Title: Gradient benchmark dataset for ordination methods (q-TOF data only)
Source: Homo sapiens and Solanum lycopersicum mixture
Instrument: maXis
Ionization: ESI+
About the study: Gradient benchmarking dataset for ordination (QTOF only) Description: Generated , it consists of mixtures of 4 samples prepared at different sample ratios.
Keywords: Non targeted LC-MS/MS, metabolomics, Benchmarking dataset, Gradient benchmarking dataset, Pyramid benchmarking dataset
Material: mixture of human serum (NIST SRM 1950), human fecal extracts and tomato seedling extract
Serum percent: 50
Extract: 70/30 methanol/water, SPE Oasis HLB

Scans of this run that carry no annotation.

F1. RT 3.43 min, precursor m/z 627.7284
<peaks>
133.0873   100%
144.0771   76%
177.1122   70%
166.0908   53%
625.0349   52%
210.1166   47%
188.1050   42%
221.1402   36%
232.1320   28%
89.0602   27%
283.1758   25%
507.2726   23%
624.0286   23%
331.1732   18%
481.2590   17%
419.2271   16%
207.0551   16%
182.0598   16%
175.0971   15%
199.0971   14%
138.0390   13%
375.1941   13%
</peaks>

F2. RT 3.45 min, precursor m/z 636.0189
<peaks>
177.1134   100%
133.0870   99%
221.1377   36%
144.0804   32%
481.2578   21%
283.1748   19%
89.0611   19%
196.0853   13%
166.0936   12%
134.0897   12%
188.1025   12%
331.1707   12%
287.1474   11%
232.1305   11%
393.2188   11%
523.2700   11%
309.1911   10%
199.0947   9%
87.0465   9%
113.0621   9%
437.2375   9%
613.3441   9%
375.1951   8%
175.0961   8%
327.1940   8%
243.1227   8%
435.2172   8%
569.3070   7%
</peaks>

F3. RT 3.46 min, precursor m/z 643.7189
<peaks>
177.1132   100%
133.0856   85%
602.0217   39%
144.0786   34%
283.1740   28%
166.0909   27%
221.1390   25%
89.0618   24%
188.1019   17%
160.0411   12%
375.2002   11%
134.0875   10%
254.1477   10%
175.0968   9%
146.0939   9%
174.0724   9%
540.0059   9%
613.3329   9%
287.1504   8%
233.0727   8%
</peaks>

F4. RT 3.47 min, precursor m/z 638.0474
<peaks>
177.1129   100%
133.0869   95%
89.0615   43%
221.1394   29%
602.0201   28%
283.1760   22%
166.0898   15%
375.2005   14%
243.1243   13%
613.3445   11%
177.0778   9%
102.0699   9%
271.2027   9%
175.0999   8%
178.1139   8%
131.0676   8%
331.1762   8%
115.0735   7%
117.0704   7%
87.0427   7%
437.2278   7%
142.9391   6%
155.1042   6%
188.1045   6%
137.0634   6%
173.0535   6%
157.0826   6%
218.0929   6%
</peaks>

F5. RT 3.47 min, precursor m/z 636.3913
<peaks>
133.0865   100%
177.1131   75%
89.0610   35%
221.1412   33%
144.0756   17%
175.0957   14%
113.0606   14%
375.1965   11%
117.0919   11%
159.1011   10%
115.0767   10%
146.0909   10%
283.1797   10%
142.9373   10%
239.1486   9%
168.1110   8%
232.1302   8%
166.0856   8%
174.0677   8%
287.1429   8%
481.2607   8%
178.1184   8%
293.0726   7%
188.1009   7%
219.1237   7%
305.1638   7%
265.1618   7%
331.1701   6%
</peaks>

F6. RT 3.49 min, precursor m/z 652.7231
<peaks>
133.0859   100%
177.1126   71%
221.1388   45%
283.1760   25%
144.0770   23%
166.0908   18%
239.1456   13%
393.2045   12%
437.2378   12%
175.0970   11%
178.1165   11%
199.0937   11%
463.2551   11%
525.2790   11%
309.1853   10%
287.1409   9%
507.2833   9%
602.0216   9%
87.0462   9%
595.3306   8%
117.0960   8%
240.1511   8%
349.1808   8%
288.1556   7%
375.1999   7%
391.1906   7%
479.2564   7%
152.0686   7%
</peaks>

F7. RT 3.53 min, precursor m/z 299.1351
<peaks>
107.0495   100%
133.0662   72%
145.0662   37%
146.0698   18%
217.1007   15%
159.0806   15%
245.1029   12%
108.0512   8%
105.0718   8%
248.0840   8%
202.0813   8%
169.0632   7%
103.0542   6%
155.0518   6%
244.0890   5%
132.0559   5%
119.0489   5%
121.0627   5%
134.0698   4%
247.0426   4%
286.0397   4%
236.1147   3%
219.0742   3%
93.0702   3%
231.0751   3%
</peaks>

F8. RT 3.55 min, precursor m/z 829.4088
<peaks>
250.1551   100%
338.1826   15%
251.1616   13%
356.1906   9%
829.3979   9%
310.1910   8%
146.0591   5%
339.1961   5%
293.1304   5%
723.3449   4%
120.0802   3%
429.1779   3%
252.1645   3%
446.1987   3%
474.1988   3%
194.1477   3%
313.2147   3%
312.2045   2%
483.2258   2%
811.3843   2%
209.0782   2%
309.1393   2%
137.0729   2%
355.1268   2%
724.3427   2%
622.0250   2%
430.1986   2%
168.1089   2%
</peaks>

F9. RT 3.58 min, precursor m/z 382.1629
<peaks>
182.0500   100%
250.1120   57%
194.0505   33%
183.0537   8%
251.1134   5%
252.1101   3%
134.0465   2%
195.0506   2%
165.0224   2%
184.0474   1%
</peaks>

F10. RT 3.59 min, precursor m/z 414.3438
<peaks>
112.0759   100%
161.1339   96%
88.9347   48%
251.0782   44%
323.1072   44%
83.0852   41%
197.0777   41%
313.2097   41%
</peaks>

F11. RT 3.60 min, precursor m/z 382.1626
<peaks>
182.0500   100%
250.1123   42%
194.0502   25%
183.0508   9%
251.1150   5%
184.0479   3%
195.0510   3%
134.0462   2%
252.1106   1%
165.0261   1%
224.0651   1%
</peaks>

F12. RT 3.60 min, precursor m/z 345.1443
<peaks>
201.0470   100%
166.0783   73%
165.0706   25%
203.0445   25%
202.0515   16%
167.0806   8%
193.0775   4%
183.0825   2%
204.0457   1%
</peaks>

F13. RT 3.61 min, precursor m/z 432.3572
<peaks>
414.3351   100%
415.3375   32%
112.0763   18%
416.3474   6%
161.1339   5%
273.2230   4%
255.2162   3%
124.1130   3%
113.0810   2%
100.0753   2%
166.1196   1%
171.1204   1%
173.1316   1%
133.0996   1%
123.0408   1%
147.1113   1%
201.1647   1%
396.3196   1%
163.1145   1%
253.1960   1%
294.1064   1%
289.2344   1%
285.1133   1%
97.0301   1%
</peaks>

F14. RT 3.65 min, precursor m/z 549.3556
<peaks>
424.2567   100%
301.1902   82%
426.2753   71%
425.2591   25%
427.2752   22%
302.1916   19%
300.1820   16%
303.1690   5%
166.0867   5%
257.1669   4%
136.1114   4%
180.1060   3%
299.1781   3%
177.1155   3%
428.2749   3%
494.0051   3%
547.3430   3%
134.1002   2%
126.0904   2%
150.0895   2%
124.0815   2%
235.1024   2%
345.1572   2%
155.0724   2%
339.2190   2%
180.0727   2%
178.0865   2%
133.0746   1%
</peaks>

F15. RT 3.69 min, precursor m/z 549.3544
<peaks>
300.1826   100%
299.1750   49%
301.1859   20%
425.2653   18%
424.2575   10%
426.2689   5%
227.1561   2%
302.1894   2%
285.1612   1%
241.1711   1%
</peaks>

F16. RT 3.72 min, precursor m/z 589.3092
<peaks>
466.2318   100%
464.2158   77%
299.1400   45%
297.1277   24%
467.2341   24%
465.2216   19%
558.0095   8%
300.1435   7%
463.2070   6%
509.1645   6%
346.1889   5%
271.1048   5%
475.9955   4%
126.0901   4%
468.2400   4%
406.2136   4%
464.1375   4%
299.0557   4%
301.1537   4%
466.0879   4%
298.1312   4%
303.1723   3%
404.1937   3%
271.1450   3%
344.1666   3%
91.0567   3%
285.1276   3%
143.0928   3%
</peaks>

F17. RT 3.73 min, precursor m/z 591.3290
<peaks>
466.2321   100%
299.1393   40%
467.2333   27%
464.2165   16%
591.3234   9%
465.2267   6%
297.1256   6%
300.1486   5%
468.2394   5%
406.2072   5%
589.2999   2%
405.2043   2%
447.2165   2%
348.2092   2%
301.1478   2%
448.2201   2%
273.1166   2%
254.1597   2%
410.2069   2%
365.1898   2%
407.2133   2%
241.1274   2%
137.0659   2%
469.2409   2%
467.0421   2%
545.1771   2%
267.0528   1%
313.1543   1%
</peaks>

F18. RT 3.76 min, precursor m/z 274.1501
<peaks>
189.0546   100%
115.0556   46%
147.0492   23%
123.0446   21%
171.0443   18%
161.0607   17%
143.0523   12%
190.0595   11%
105.0714   8%
258.1105   8%
150.0927   7%
112.0767   7%
134.0951   7%
85.0645   6%
272.1470   6%
202.0932   5%
</peaks>

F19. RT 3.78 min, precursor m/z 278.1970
<peaks>
191.0866   100%
218.1102   69%
205.1020   55%
233.1333   54%
117.0708   44%
105.0706   40%
179.0861   37%
203.0864   33%
178.0789   32%
204.0939   32%
155.0866   30%
192.0922   29%
91.0550   20%
129.0714   15%
193.1009   14%
234.1366   12%
217.1015   12%
219.1136   11%
115.0554   10%
206.1064   10%
141.0714   10%
190.0793   7%
207.1178   5%
231.1172   5%
180.0913   4%
156.0900   4%
103.0556   4%
153.0717   3%
</peaks>

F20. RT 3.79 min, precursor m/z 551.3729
<peaks>
426.2733   100%
301.1937   52%
427.2780   29%
302.1918   11%
300.1865   10%
428.2789   5%
299.1736   5%
454.2963   4%
180.1021   4%
126.0910   4%
303.1979   3%
303.1734   2%
425.2534   2%
283.1812   2%
301.1291   2%
166.0846   2%
150.0940   2%
211.9338   2%
122.0955   2%
345.1579   2%
168.1010   1%
128.0453   1%
233.9432   1%
455.2997   1%
303.0721   1%
491.1923   1%
259.1891   1%
549.3329   1%
</peaks>

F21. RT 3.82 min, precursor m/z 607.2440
<peaks>
315.0517   100%
316.0510   11%
168.1033   10%
301.1554   10%
480.1278   5%
481.1421   5%
275.1893   5%
339.2270   4%
123.0440   4%
297.1569   4%
466.2450   4%
302.1615   4%
301.0722   3%
464.2210   3%
431.3243   3%
448.2542   3%
187.1002   3%
</peaks>

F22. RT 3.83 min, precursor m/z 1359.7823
<peaks>
437.3036   100%
455.3145   58%
235.1345   32%
391.2985   30%
453.2977   29%
438.3076   29%
481.2948   28%
187.1491   24%
201.1655   24%
435.2901   23%
203.1808   20%
456.3191   19%
419.2953   17%
483.3097   16%
499.3056   15%
409.3102   15%
465.3006   14%
247.1697   14%
471.3111   13%
173.1333   12%
439.3157   12%
451.2844   11%
454.3028   11%
953.6148   10%
482.2959   10%
245.1936   9%
436.2927   8%
191.1793   8%
</peaks>

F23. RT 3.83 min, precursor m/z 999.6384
<peaks>
437.3046   100%
455.3137   48%
235.1334   43%
201.1651   39%
187.1494   35%
481.2919   31%
391.2970   30%
453.2979   29%
438.3078   25%
419.2938   24%
435.2892   23%
409.3088   18%
203.1826   17%
199.1504   15%
173.1345   14%
189.1657   13%
439.3174   13%
175.1479   12%
456.3185   12%
191.1440   12%
185.1355   11%
191.1832   11%
482.2986   10%
499.2999   9%
203.1427   9%
161.1317   9%
259.1687   9%
451.2865   8%
</peaks>

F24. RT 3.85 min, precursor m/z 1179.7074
<peaks>
437.3034   100%
455.3168   89%
481.2923   60%
453.2996   54%
391.2991   46%
201.1652   37%
409.3091   34%
187.1498   33%
435.2892   33%
471.3117   30%
456.3205   24%
451.2832   22%
419.2901   22%
438.3109   21%
173.1341   18%
473.3240   16%
199.1495   16%
191.1797   16%
423.2844   15%
499.3005   15%
483.3091   15%
247.1706   14%
259.1709   14%
235.1333   14%
249.1532   14%
482.3005   13%
417.2795   13%
393.3141   13%
</peaks>

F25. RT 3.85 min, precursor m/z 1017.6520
<peaks>
437.3078   100%
455.3161   89%
391.3003   73%
409.3070   59%
201.1665   54%
187.1497   54%
481.2946   52%
419.2947   44%
435.2878   43%
453.3000   36%
203.1825   32%
438.3059   30%
247.1701   30%
235.1348   25%
451.2847   24%
185.1333   24%
456.3230   23%
454.3012   23%
199.1478   22%
392.2956   20%
473.3275   20%
499.3035   19%
217.1614   18%
482.3049   17%
191.1843   16%
483.3108   16%
471.3082   16%
410.3163   15%
</peaks>

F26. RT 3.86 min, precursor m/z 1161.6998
<peaks>
437.3043   100%
455.3132   81%
453.2952   43%
391.3017   43%
435.2906   40%
187.1507   39%
481.2959   30%
235.1352   29%
201.1635   27%
438.3083   26%
456.3178   24%
409.3097   21%
463.2838   18%
451.2849   18%
419.2895   17%
643.3516   17%
454.3051   17%
173.1330   15%
469.2902   15%
392.3069   15%
407.2980   14%
191.1825   13%
410.3116   12%
405.2761   12%
189.1609   11%
191.1421   11%
436.2934   11%
499.2996   11%
</peaks>

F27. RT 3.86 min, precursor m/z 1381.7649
<peaks>
203.1776   100%
701.3527   81%
703.3718   75%
437.2974   67%
465.2997   64%
191.1021   56%
438.2998   56%
159.0717   54%
453.2966   50%
1216.4797   49%
482.3127   48%
481.2853   47%
188.1555   46%
</peaks>

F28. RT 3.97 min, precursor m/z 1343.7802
<peaks>
437.3076   100%
455.3154   86%
465.3017   37%
419.2952   34%
391.3022   28%
201.1649   28%
438.3096   26%
483.3103   24%
247.1658   22%
439.3242   21%
187.1483   21%
393.3163   21%
203.1812   19%
409.3109   19%
173.1362   18%
501.3294   18%
392.3029   16%
456.3177   15%
233.1528   15%
235.1339   14%
420.3045   13%
191.1833   12%
1325.7432   12%
466.3041   11%
199.1515   11%
440.3346   11%
191.1447   10%
188.1530   9%
</peaks>

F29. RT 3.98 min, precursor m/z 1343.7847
<peaks>
455.3150   100%
437.3062   70%
419.2972   31%
391.2992   29%
465.3037   29%
438.3081   26%
201.1669   25%
409.3082   25%
187.1508   24%
501.3215   21%
483.3120   19%
203.1788   18%
440.3241   17%
175.1458   16%
393.3078   14%
1325.7594   14%
249.1488   14%
466.2925   13%
189.1608   13%
439.3152   13%
392.2979   13%
1326.7756   12%
411.3213   12%
353.2458   12%
421.3107   12%
231.1377   11%
191.1477   10%
235.1299   10%
</peaks>

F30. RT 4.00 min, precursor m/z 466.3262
<peaks>
337.2534   100%
412.2834   94%
319.2422   46%
209.1353   43%
213.1662   40%
227.1443   39%
199.1499   35%
227.1817   31%
159.1152   30%
158.0836   30%
338.2564   26%
211.1511   24%
413.2886   22%
161.1345   22%
295.2386   19%
225.1666   18%
119.0864   16%
175.1477   15%
255.1759   15%
201.1630   14%
133.1026   14%
320.2450   12%
187.1148   12%
229.1597   11%
243.1777   11%
210.1394   11%
145.0990   11%
157.0992   10%
</peaks>

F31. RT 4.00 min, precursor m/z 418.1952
<peaks>
244.0970   100%
289.1304   56%
130.0662   33%
245.0994   18%
290.1329   10%
251.1784   5%
287.1072   3%
243.0870   3%
274.1090   3%
131.0710   3%
147.1175   3%
246.1061   2%
143.0854   2%
383.2940   2%
347.2756   2%
216.1094   2%
213.1671   2%
225.1653   2%
169.1024   2%
295.1425   2%
183.1190   2%
173.1297   2%
265.1967   1%
157.1025   1%
305.2287   1%
107.0885   1%
145.0981   1%
245.0609   1%
</peaks>

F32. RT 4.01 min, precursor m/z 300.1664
<peaks>
169.0651   100%
141.0712   60%
197.0599   37%
215.0737   28%
187.0784   18%
170.0683   14%
142.0741   12%
103.0548   7%
149.0607   6%
168.0572   6%
131.0476   5%
115.0543   5%
173.0683   5%
198.1251   4%
243.1484   4%
188.0764   4%
138.0950   4%
166.0845   4%
147.0476   4%
186.1340   4%
198.0647   4%
159.1126   4%
234.1443   3%
164.1062   3%
216.0695   3%
225.0782   3%
229.1363   3%
157.8777   3%
</peaks>

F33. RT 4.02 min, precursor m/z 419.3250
<peaks>
244.0963   100%
130.0666   39%
289.1315   38%
245.0988   20%
183.1178   13%
290.1311   10%
251.1778   10%
365.2942   9%
157.1023   9%
239.1803   8%
171.1180   7%
145.1003   7%
197.1324   7%
159.1183   6%
383.2882   6%
283.2068   6%
225.1709   6%
195.1155   6%
169.1072   5%
173.1338   5%
384.3036   5%
347.2721   5%
143.0871   5%
213.1636   5%
243.0856   4%
109.0671   4%
187.1442   4%
199.1516   4%
</peaks>

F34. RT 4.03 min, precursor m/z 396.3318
<peaks>
396.3260   100%
339.2148   3%
337.1989   2%
213.1691   2%
331.1917   2%
270.9693   1%
323.1457   1%
98.0988   1%
</peaks>

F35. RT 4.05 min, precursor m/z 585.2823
<peaks>
299.1372   100%
285.1263   68%
568.2419   48%
558.0190   44%
585.2742   33%
287.1399   31%
267.1134   23%
300.1437   23%
268.1127   22%
301.1566   20%
569.2498   19%
475.9997   15%
286.1303   12%
297.1266   12%
282.1150   12%
227.1122   9%
550.2247   9%
490.2072   9%
540.2438   9%
438.2046   8%
288.1469   8%
225.1082   8%
241.1354   8%
508.2408   7%
174.0875   7%
497.2245   7%
226.1060   6%
394.1787   6%
</peaks>

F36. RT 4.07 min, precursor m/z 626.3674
<peaks>
623.0316   100%
624.0341   30%
541.0062   12%
414.2959   9%
325.1087   6%
478.9876   4%
622.0291   4%
559.0197   4%
351.0910   4%
339.2713   4%
542.0129   3%
540.0054   3%
307.0965   3%
477.9890   3%
479.9944   3%
476.9988   2%
415.9714   2%
415.3094   2%
289.9409   2%
326.1146   2%
395.9740   2%
623.9573   2%
456.9910   2%
394.9786   2%
331.9537   2%
416.9781   2%
265.0883   2%
558.0206   2%
</peaks>

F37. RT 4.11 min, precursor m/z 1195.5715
<peaks>
445.2941   100%
446.2979   33%
607.3440   28%
295.1116   14%
325.1105   10%
155.0709   9%
97.0314   8%
163.0620   8%
447.2932   8%
173.0801   8%
622.0286   8%
608.3460   7%
167.0674   6%
115.0391   6%
144.0610   6%
367.1431   6%
167.0970   6%
259.0853   6%
331.2149   6%
277.2137   6%
206.0494   5%
180.0651   5%
601.2065   5%
</peaks>

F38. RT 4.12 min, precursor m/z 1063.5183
<peaks>
445.2938   100%
446.2961   28%
331.2267   14%
295.1041   12%
427.2853   12%
163.0606   12%
325.1132   11%
607.3487   9%
145.0487   7%
447.2986   6%
608.3472   4%
259.0861   3%
409.2718   3%
428.2883   2%
332.2318   2%
183.1402   2%
313.2166   2%
410.2803   1%
115.0375   1%
296.1048   1%
165.1274   1%
241.0713   1%
245.1500   1%
127.0398   1%
297.1123   1%
97.0278   1%
246.1582   1%
295.2057   1%
</peaks>

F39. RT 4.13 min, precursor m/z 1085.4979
<peaks>
446.2935   100%
445.2982   81%
155.0709   53%
609.3502   53%
141.0468   50%
250.7658   44%
465.9517   42%
1083.4897   42%
111.0519   40%
</peaks>

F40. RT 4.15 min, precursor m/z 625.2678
<peaks>
622.0285   100%
623.0306   33%
540.0050   14%
477.9893   5%
558.0181   5%
541.0093   4%
393.9705   4%
475.9946   3%
455.9876   3%
415.9720   2%
331.9523   2%
413.9767   2%
559.0154   1%
351.9606   1%
478.9892   1%
291.9398   1%
333.9491   1%
</peaks>

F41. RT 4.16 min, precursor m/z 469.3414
<peaks>
187.1491   100%
201.1647   84%
199.1482   81%
159.1183   77%
185.1338   60%
213.1660   55%
405.3131   53%
203.1429   51%
173.1348   50%
133.1021   47%
145.1034   46%
119.0869   46%
121.1017   38%
161.1325   38%
107.0855   37%
175.1489   37%
189.1632   35%
147.1187   34%
131.0864   32%
211.1488   30%
157.1042   30%
219.1767   29%
151.1145   23%
171.1178   22%
215.1797   22%
227.1806   22%
149.1344   22%
253.1996   21%
</peaks>

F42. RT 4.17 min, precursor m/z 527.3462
<peaks>
473.3082   100%
456.2941   99%
427.2624   92%
405.3054   91%
203.1466   86%
455.2979   81%
145.0298   80%
189.1643   77%
255.2126   76%
405.3340   71%
271.1727   70%
187.1467   68%
483.3431   68%
115.0755   65%
268.2135   63%
141.0940   60%
169.1367   59%
179.0724   58%
194.0832   58%
194.0404   57%
</peaks>

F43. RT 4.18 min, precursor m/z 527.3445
<peaks>
473.3093   100%
455.3113   78%
161.1365   61%
472.3197   57%
474.3013   55%
456.2902   51%
213.1643   49%
199.1508   48%
253.1967   47%
490.3268   47%
255.2120   42%
82.0626   38%
119.0838   38%
525.3522   37%
386.2728   36%
260.9079   34%
227.1734   33%
293.0745   33%
254.2038   33%
187.1465   32%
195.0657   30%
149.1365   29%
525.2949   28%
</peaks>

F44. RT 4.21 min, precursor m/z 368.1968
<peaks>
132.0119   100%
308.1634   34%
322.1823   28%
262.1619   20%
219.1171   15%
192.0468   13%
146.0309   12%
131.0876   11%
137.0421   11%
105.0700   10%
91.0567   10%
160.0430   9%
131.0219   9%
134.0087   9%
193.0965   9%
183.0988   9%
158.0281   9%
340.2167   9%
309.1752   8%
100.0244   8%
107.0835   8%
133.0116   8%
173.1301   7%
187.1550   7%
299.1396   7%
86.0089   7%
93.0730   7%
247.9432   7%
</peaks>

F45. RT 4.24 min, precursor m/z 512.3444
<peaks>
184.0740   100%
326.2505   11%
386.2682   10%
185.0820   6%
137.0581   5%
282.1945   5%
155.0757   4%
293.0900   4%
261.9867   4%
182.0447   4%
</peaks>

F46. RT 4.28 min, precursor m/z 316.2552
<peaks>
85.0299   100%
144.1013   30%
257.1751   13%
95.0841   8%
254.0566   7%
155.1455   6%
282.0500   4%
145.1033   4%
173.1550   4%
84.0847   4%
253.1183   3%
299.0836   3%
128.0627   3%
129.0808   3%
162.1141   3%
</peaks>

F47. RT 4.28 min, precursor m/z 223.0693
<peaks>
209.0145   100%
207.0353   50%
191.0027   48%
169.0374   42%
191.9992   24%
211.0107   21%
214.9904   16%
196.9792   15%
208.0362   14%
189.0237   14%
162.9739   13%
151.0238   12%
77.0419   12%
132.9661   10%
171.0317   10%
210.0139   10%
167.9970   10%
</peaks>

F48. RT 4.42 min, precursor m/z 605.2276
<peaks>
480.1276   100%
481.1415   34%
315.0523   21%
406.1011   13%
339.2164   13%
126.0915   9%
479.1279   9%
366.1641   8%
357.2243   7%
127.0754   6%
603.2950   5%
478.1429   5%
507.3010   5%
480.2448   5%
321.2196   5%
165.0159   5%
247.9761   5%
478.2270   5%
510.9635   4%
</peaks>

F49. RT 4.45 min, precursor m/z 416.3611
<peaks>
398.3422   100%
161.1335   98%
273.2227   89%
255.2126   84%
399.3432   31%
274.2249   23%
256.2151   22%
126.1284   17%
147.1176   17%
162.1376   16%
124.1118   16%
114.0923   16%
173.1327   12%
159.1188   11%
107.0887   8%
145.1025   8%
163.1122   7%
121.1023   6%
199.1479   6%
151.1140   5%
135.1165   5%
213.1621   5%
215.1746   5%
119.0858   4%
95.0873   4%
381.3161   4%
131.0842   4%
400.3395   4%
</peaks>

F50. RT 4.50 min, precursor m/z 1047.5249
<peaks>
429.3008   100%
591.3536   27%
430.3024   27%
315.2331   16%
411.2851   10%
592.3514   9%
295.1013   9%
163.0630   9%
325.1137   7%
145.0495   6%
393.2764   5%
412.2935   5%
259.0832   4%
183.1377   4%
297.2250   3%
303.1917   3%
431.3074   3%
573.3465   3%
477.2881   3%
298.2193   3%
127.0424   3%
316.2383   3%
591.2827   2%
133.0468   2%
138.0552   2%
115.0418   2%
285.1838   2%
85.0311   2%
</peaks>

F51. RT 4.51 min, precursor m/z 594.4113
<peaks>
306.1559   100%
304.1394   34%
144.1033   32%
107.0867   19%
307.1580   17%
161.1357   10%
135.1182   10%
93.0679   9%
149.1313   8%
121.1011   7%
105.0712   6%
159.1201   6%
246.1362   5%
133.1035   5%
288.1431   5%
95.0869   5%
305.1464   5%
472.2831   5%
581.2918   5%
215.1817   5%
109.1020   5%
307.1198   4%
145.1021   4%
304.0835   4%
175.1497   4%
147.1169   4%
199.1562   4%
187.1534   4%
</peaks>
